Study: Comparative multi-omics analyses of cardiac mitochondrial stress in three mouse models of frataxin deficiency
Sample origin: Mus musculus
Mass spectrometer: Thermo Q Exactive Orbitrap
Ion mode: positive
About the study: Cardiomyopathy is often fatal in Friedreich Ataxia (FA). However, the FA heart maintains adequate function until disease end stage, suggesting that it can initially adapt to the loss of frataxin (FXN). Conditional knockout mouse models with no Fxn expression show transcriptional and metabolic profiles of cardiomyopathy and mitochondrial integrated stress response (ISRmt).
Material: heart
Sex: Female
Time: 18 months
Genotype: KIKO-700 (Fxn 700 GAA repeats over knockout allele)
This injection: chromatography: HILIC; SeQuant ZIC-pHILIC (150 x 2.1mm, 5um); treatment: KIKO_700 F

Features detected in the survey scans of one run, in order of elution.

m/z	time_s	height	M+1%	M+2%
492.235	601	5.7e4	-	-
114.062	602	2.8e5	-	-
929.985	602	1.2e5	-	-
147.077	604	1.9e5	-	-
174.128	604	1.7e5	-	-
180.159	604	1.4e5	-	-
231.094	604	9.3e4	-	-
128.045	605	2.5e5	-	-
863.950	605	2.0e5	-	-
667.341	605	6.5e4	-	-
754.373	606	2.8e5	35	-
732.879	606	1.8e5	-	-
126.067	606	1.5e5	-	-
623.304	606	1.5e5	-	-
237.083	606	1.2e5	-	-
179.064	606	1.1e5	-	-
102.091	606	8.6e4	-	-
127.087	606	7.5e4	-	-
89.071	606	6.1e4	-	-
74.060	607	3.5e5	-	-
190.130	607	3.5e5	-	-
809.407	607	3.4e5	-	-
132.061	607	3.3e5	-	-
376.176	607	2.7e5	-	-
184.090	607	2.4e5	-	-
90.058	607	1.9e5	-	-
679.338	607	1.4e5	-	-
609.794	607	1.1e5	-	-
390.141	607	8.2e4	-	-
262.142	608	2.1e5	-	-
547.251	608	1.1e5	-	-
127.032	608	1.1e5	-	-
139.123	608	1.1e5	-	-
84.081	608	7.6e4	-	-
85.028	608	6.2e4	-	-
440.184	608	4.1e4	-	-
645.285	608	4.1e4	-	-
84.057	608	2.8e4	-	-
114.062	610	3.7e5	-	-
307.110	610	1.2e5	-	-
91.052	610	1.2e5	-	-
195.123	610	8.2e4	-	-
438.180	610	7.5e4	-	-
177.124	610	4.7e4	-	-
114.063	611	3.3e5	-	-
383.147	611	2.7e5	-	-
176.041	611	2.1e5	-	-
125.107	611	1.2e5	-	-
199.181	611	1.2e5	-	-
304.175	611	8.2e4	-	-
514.217	611	8.0e4	-	-
139.087	611	7.8e4	-	-
112.051	612	3.4e5	-	-
102.066	612	2.0e5	-	-
287.146	612	1.7e5	-	-
128.143	612	1.3e5	-	-
229.050	612	9.7e4	-	-
152.082	612	8.6e4	-	-
136.075	612	7.1e4	-	-
182.081	612	7.0e4	-	-
164.144	612	6.6e4	-	-
258.076	612	6.3e4	-	-
244.061	612	4.6e4	-	-
200.041	613	2.2e5	-	-
229.155	613	2.0e5	-	-
160.133	613	1.6e5	-	-
139.018	613	1.6e5	-	-
234.077	613	1.6e5	-	-
180.087	613	1.5e5	-	-
213.072	613	1.4e5	-	-
227.125	613	1.2e5	-	-
208.075	613	1.1e5	-	-
164.067	613	8.6e4	-	-
207.079	613	8.2e4	-	-
183.062	613	8.1e4	-	-
309.129	613	7.8e4	-	-
164.030	613	7.3e4	-	-
215.158	613	6.7e4	-	-
268.052	613	6.5e4	-	-
254.045	613	6.3e4	-	-
149.023	613	6.2e4	-	-
168.033	613	5.5e4	-	-
193.144	613	5.3e4	-	-
291.022	614	2.6e5	-	-
90.052	614	1.0e5	-	-
142.086	614	6.1e4	-	-
98.984	614	5.9e4	-	-
184.046	614	5.2e4	-	-
155.093	614	4.6e4	-	-
159.100	614	4.6e4	-	-
238.067	614	4.2e4	-	-
204.123	616	3.0e5	-	-
146.165	616	2.7e5	-	-
169.986	616	2.4e5	-	-
162.076	616	2.0e5	-	-
157.074	616	1.9e5	-	-
140.011	616	1.8e5	-	-
225.072	616	1.7e5	-	-
356.077	616	1.5e5	-	-
275.085	616	1.3e5	-	-
173.021	616	1.3e5	-	-
230.027	616	1.2e5	-	-
203.223	616	8.0e4	-	-
86.071	616	7.1e4	-	-
336.105	616	6.8e4	-	-
109.076	616	6.6e4	-	-
252.144	616	6.4e4	-	-
239.139	616	5.8e4	-	-
143.118	616	5.2e4	-	-
203.114	616	5.0e4	-	-
168.066	616	4.7e4	-	-
228.054	616	4.7e4	-	-
110.071	617	3.6e5	11	-
105.042	617	2.2e5	-	-
337.100	617	9.0e4	-	-
100.051	617	8.4e4	-	-
153.033	617	8.3e4	-	-
129.102	617	7.9e4	-	-
103.087	617	7.2e4	-	-
163.116	617	6.7e4	-	-
153.077	617	6.6e4	-	-
99.055	617	6.2e4	-	-
116.107	617	6.2e4	-	-
227.061	617	5.8e4	-	-
166.098	617	5.5e4	-	-
513.126	617	5.5e4	-	-
177.066	617	5.2e4	-	-
117.066	617	4.9e4	-	-
164.092	617	4.7e4	-	-
162.055	617	4.6e4	-	-
134.071	617	4.3e4	-	-
172.170	617	4.2e4	-	-
282.118	618	2.1e5	-	-
246.181	618	1.3e5	-	-
108.011	618	1.2e5	-	-
185.056	618	1.2e5	-	-
156.072	618	1.0e5	-	-
164.071	618	7.8e4	-	-
115.095	618	6.9e4	-	-
159.157	618	6.1e4	-	-
251.185	618	5.5e4	-	-
112.087	618	5.5e4	-	-
186.185	618	5.4e4	-	-
147.055	618	5.1e4	-	-
150.091	618	5.0e4	-	-
400.029	618	4.9e4	-	-
308.091	618	4.7e4	-	-
94.053	618	4.3e4	-	-
237.038	618	4.0e4	-	-
181.097	618	3.7e4	-	-
178.123	618	3.3e4	-	-
610.086	619	3.0e5	-	-
485.071	619	2.9e5	-	-
465.099	619	2.8e5	-	-
413.998	619	2.1e5	-	-
735.100	619	1.3e5	-	-
144.066	619	1.3e5	-	-
775.074	619	1.2e5	-	-
176.092	619	1.1e5	-	-
648.063	619	1.1e5	-	-
114.055	619	9.7e4	-	-
590.114	619	9.1e4	-	-
398.021	619	7.9e4	-	-
525.044	619	7.0e4	-	-
171.138	619	5.8e4	-	-
157.134	619	5.3e4	-	-
136.112	619	5.3e4	-	-
116.143	619	5.2e4	-	-
163.050	619	5.1e4	-	-
154.062	619	5.0e4	-	-
230.186	619	4.9e4	-	-
145.097	619	4.4e4	-	-
118.065	619	4.3e4	-	-
182.093	619	4.2e4	-	-
372.072	619	3.8e4	-	-
132.066	621	3.5e5	-	-
194.118	621	2.0e5	-	-
264.108	621	1.1e5	-	-
150.055	621	1.1e5	-	-
354.285	621	9.6e4	-	-
170.092	621	6.5e4	-	-
218.102	621	6.4e4	-	-
114.073	621	5.0e4	-	-
230.044	622	3.1e5	-	-
202.123	622	2.8e5	-	-
287.048	622	1.6e5	-	-
119.060	622	1.1e5	-	-
189.123	622	1.1e5	-	-
92.016	622	1.1e5	-	-
190.050	622	9.8e4	-	-
241.227	622	9.8e4	-	-
259.092	622	9.8e4	-	-
219.098	622	9.7e4	-	-
230.140	622	9.0e4	-	-
184.097	622	8.3e4	-	-
758.222	622	7.8e4	-	-
106.086	622	7.5e4	-	-
229.118	622	7.3e4	-	-
131.118	622	7.1e4	-	-
135.055	622	6.8e4	-	-
